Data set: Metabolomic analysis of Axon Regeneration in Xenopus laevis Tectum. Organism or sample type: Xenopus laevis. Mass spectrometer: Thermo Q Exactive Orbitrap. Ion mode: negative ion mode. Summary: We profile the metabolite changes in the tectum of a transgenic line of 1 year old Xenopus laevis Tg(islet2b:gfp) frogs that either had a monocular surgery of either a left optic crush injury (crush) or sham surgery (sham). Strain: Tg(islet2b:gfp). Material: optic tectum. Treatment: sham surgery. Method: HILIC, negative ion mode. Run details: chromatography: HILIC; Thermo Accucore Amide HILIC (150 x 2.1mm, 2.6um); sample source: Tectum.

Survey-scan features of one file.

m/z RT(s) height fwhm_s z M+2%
184.886 325 3.8e4 7 - -
158.846 325 3.8e4 4 - -
127.896 325 3.8e4 5 - -
157.870 325 3.4e4 5 - -
274.007 325 2.9e4 6 - -
263.018 325 2.8e4 5 - -
142.981 325 2.6e4 5 - -
116.928 325 2.3e4 6 - -
238.093 325 2.0e4 6 - -
165.001 325 2.0e4 6 - -
345.184 325 2.0e4 5 - -
144.977 325 1.9e4 5 - -
209.062 325 1.9e4 6 - -
256.060 325 1.8e4 7 - -
184.019 325 1.5e4 6 - -
423.208 325 1.2e4 7 - -
163.839 325 1.1e4 7 - -
254.763 325 1.1e4 5 - -
118.004 325 1.1e4 6 - -
231.071 325 1.1e4 13 - -
178.815 325 1.1e4 6 - -
159.845 325 1.1e4 7 - -
150.924 325 1.0e4 12 - -
322.112 325 9.9e3 13 - -
240.065 325 9.8e3 3 - -
265.015 325 9.7e3 5 - -
160.061 325 8.5e3 8 - -
307.961 325 8.5e3 8 - -
259.963 325 8.5e3 17 - -
305.964 325 8.2e3 6 - -
266.859 325 8.0e3 16 - -
254.833 325 7.6e3 10 - -
184.831 325 7.4e3 6 - -
183.920 325 7.0e3 5 - -
154.027 325 6.9e3 6 - -
342.878 325 6.7e3 19 - -
284.039 325 6.5e3 8 - -
336.078 325 6.4e3 23 - -
325.185 325 6.4e3 21 - -
130.874 325 6.3e3 6 - -
300.032 325 6.3e3 10 - -
145.949 325 5.9e3 14 - -
115.039 325 5.8e3 7 - -
117.020 325 5.7e3 6 - -
183.004 325 5.6e3 20 - -
250.884 325 5.6e3 16 - -
182.900 325 5.4e3 7 - -
422.231 325 5.4e3 15 - -
260.039 325 5.4e3 13 - -
332.849 325 5.1e3 14 - -
184.038 325 5.1e3 12 - -
332.123 325 5.1e3 17 - -
163.897 325 5.1e3 6 - -
594.323 325 5.0e3 12 - -
188.880 325 4.9e3 10 - -
263.978 325 4.9e3 15 - -
309.959 325 4.9e3 8 - -
300.097 325 4.8e3 9 - -
277.123 325 4.8e3 14 - -
176.817 325 4.6e3 10 - -
211.059 325 4.4e3 16 - -
131.035 325 4.4e3 12 - -
72.992 325 4.4e3 12 - -
188.971 325 4.4e3 6 - -
238.858 325 4.4e3 14 - -
223.084 325 4.3e3 10 - -
341.052 325 4.1e3 13 - -
257.920 325 3.8e3 5 - -
87.711 325 3.8e3 9 - -
187.098 325 3.7e3 15 - -
144.923 326 4.4e4 4 - -
178.977 326 3.4e4 7 - -
190.928 327 1.4e5 8 - -
218.963 327 7.9e3 12 - -
352.073 328 1.1e4 6 - -
82.953 330 7.9e4 6 - -
136.909 330 3.1e4 5 - -
130.957 330 2.7e4 5 - -
128.034 330 1.8e4 4 - -
104.953 330 1.6e4 4 - -
185.076 330 8.5e3 4 - -
112.982 332 6.2e3 4 - -
186.103 334 1.4e5 4 - -
221.053 334 1.3e5 7 - -
231.082 334 1.1e5 13 - -
179.056 334 1.1e5 5 - -
125.898 334 8.3e4 4 - -
173.084 334 6.4e4 5 - -
245.043 334 5.7e4 8 1 31
128.034 334 5.5e4 3 1 -
182.896 334 4.9e4 6 - -
255.072 334 4.6e4 7 1 -
269.088 334 4.5e4 6 1 -
221.800 334 4.3e4 6 - -
223.050 334 4.1e4 8 - -
135.970 334 3.4e4 4 - -
223.799 334 3.3e4 6 - -
185.076 334 3.0e4 10 - -
156.056 334 2.9e4 3 - -
104.953 334 2.7e4 8 - -
